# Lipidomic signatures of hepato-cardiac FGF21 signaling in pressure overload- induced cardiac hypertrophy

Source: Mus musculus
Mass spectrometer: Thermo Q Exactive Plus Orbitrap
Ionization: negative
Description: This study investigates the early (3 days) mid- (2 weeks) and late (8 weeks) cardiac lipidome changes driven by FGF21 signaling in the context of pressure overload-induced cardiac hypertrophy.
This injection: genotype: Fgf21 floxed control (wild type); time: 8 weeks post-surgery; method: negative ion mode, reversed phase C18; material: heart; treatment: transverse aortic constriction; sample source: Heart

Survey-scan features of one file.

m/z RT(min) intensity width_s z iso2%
218.8773 0.66 2.4e5 24 - -
236.9299 0.66 2.3e5 13 - -
184.8629 0.66 2.3e5 13 - -
326.1877 0.66 2.2e5 10 - -
346.0561 0.66 2.0e5 16 - -
178.8872 0.66 2.0e5 16 - -
223.1083 0.66 1.8e5 6 - -
176.8865 0.66 1.7e5 17 - -
174.9550 0.66 1.7e5 47 - -
274.8960 0.66 1.6e5 19 - -
175.8877 0.66 1.4e5 19 - -
306.9098 0.66 1.4e5 11 - -
291.9470 0.66 1.4e5 7 - -
259.9010 0.66 1.3e5 36 - -
234.9291 0.66 1.3e5 21 - -
176.9293 0.66 1.2e5 8 - -
244.9039 0.66 1.1e5 12 - -
263.9173 0.66 1.1e5 7 - -
172.8886 0.66 1.1e5 19 - -
217.8533 0.66 9.7e4 14 - -
177.8879 0.66 9.6e4 19 - -
177.9074 0.66 9.2e4 12 - -
229.1440 0.66 8.4e4 14 - -
185.8631 0.66 7.5e4 14 - -
309.1747 0.66 6.3e4 11 - -
201.8486 0.66 6.3e4 22 - -
347.0140 0.66 6.3e4 28 - -
577.0316 0.66 6.2e4 19 - -
315.0076 0.66 6.2e4 44 - -
245.8242 0.69 3.8e5 39 - -
198.8635 0.69 3.6e5 30 - -
307.9075 0.69 2.5e5 11 - -
192.9579 0.69 2.2e5 10 - -
202.8564 0.69 1.9e5 23 - -
314.8687 0.69 1.0e5 9 - -
297.8783 0.69 9.9e4 10 - -
256.9063 0.69 7.7e4 22 - -
214.8586 0.69 6.1e4 9 - -
241.8251 0.72 6.8e4 34 - -
341.8880 0.73 8.6e4 14 - -
301.8663 0.73 7.1e4 24 - -
156.9798 0.76 4.2e5 6 - -
318.9049 0.76 4.0e5 5 - -
248.8256 0.76 3.8e5 37 - -
333.8566 0.76 3.6e5 37 - -
206.9416 0.76 3.3e5 7 - -
639.1534 0.76 3.2e5 4 - -
330.8575 0.76 2.9e5 37 - -
200.9392 0.76 2.9e5 20 - -
279.1637 0.76 2.4e5 7 - -
335.8567 0.76 2.2e5 35 - -
160.9726 0.76 1.9e5 6 - -
247.8238 0.76 1.7e5 18 - -
207.1382 0.76 1.6e5 10 - -
545.0267 0.76 1.5e5 12 - -
211.1331 0.76 1.4e5 4 - -
209.9483 0.76 1.4e5 15 - -
175.9676 0.76 1.4e5 12 - -
230.9312 0.76 1.2e5 20 - -
233.9303 0.76 1.2e5 7 - -
202.9929 0.76 1.2e5 6 - -
341.1961 0.76 1.1e5 12 - -
371.0153 0.76 1.1e5 12 - -
182.9864 0.76 1.1e5 5 - -
259.0010 0.76 1.0e5 12 - -
180.8893 0.76 9.7e4 25 - -
212.9974 0.76 9.4e4 14 - -
311.2232 0.76 8.5e4 6 - -
245.0041 0.76 8.3e4 20 - -
643.0405 0.76 7.5e4 16 - -
181.8562 0.76 7.2e4 11 - -
255.0060 0.76 6.8e4 7 - -
281.0055 0.76 6.8e4 20 - -
219.8322 0.76 6.8e4 12 - -
300.8655 0.76 6.7e4 17 - -
349.0133 0.76 6.5e4 26 - -
209.0035 0.76 6.3e4 26 - -
334.8556 0.79 3.6e5 37 - -
325.1809 0.79 2.5e5 11 - -
304.8660 0.79 1.2e5 24 - -
197.8513 0.79 1.2e5 11 - -
205.8769 0.79 1.0e5 22 - -
170.8321 0.79 8.5e4 16 - -
245.8158 0.79 7.8e4 32 - -
232.9295 0.79 7.4e4 22 - -
195.8543 0.79 6.7e4 15 - -
235.9305 0.79 6.5e4 22 - -
176.8582 0.80 1.5e5 12 - -
190.8583 0.80 1.2e5 13 - -
194.0813 0.80 1.0e5 7 - -
201.8791 0.80 8.7e4 17 - -
192.8554 0.80 7.3e4 25 - -
298.8672 0.80 6.6e4 20 - -
568.8798 0.82 3.6e5 4 - -
522.8738 0.82 2.3e5 3 - -
570.8767 0.82 1.9e5 4 - -
520.8769 0.82 1.9e5 3 - -
564.8855 0.82 1.4e5 4 - -
524.8709 0.82 1.3e5 2 - -
682.8568 0.82 8.8e4 3 - -
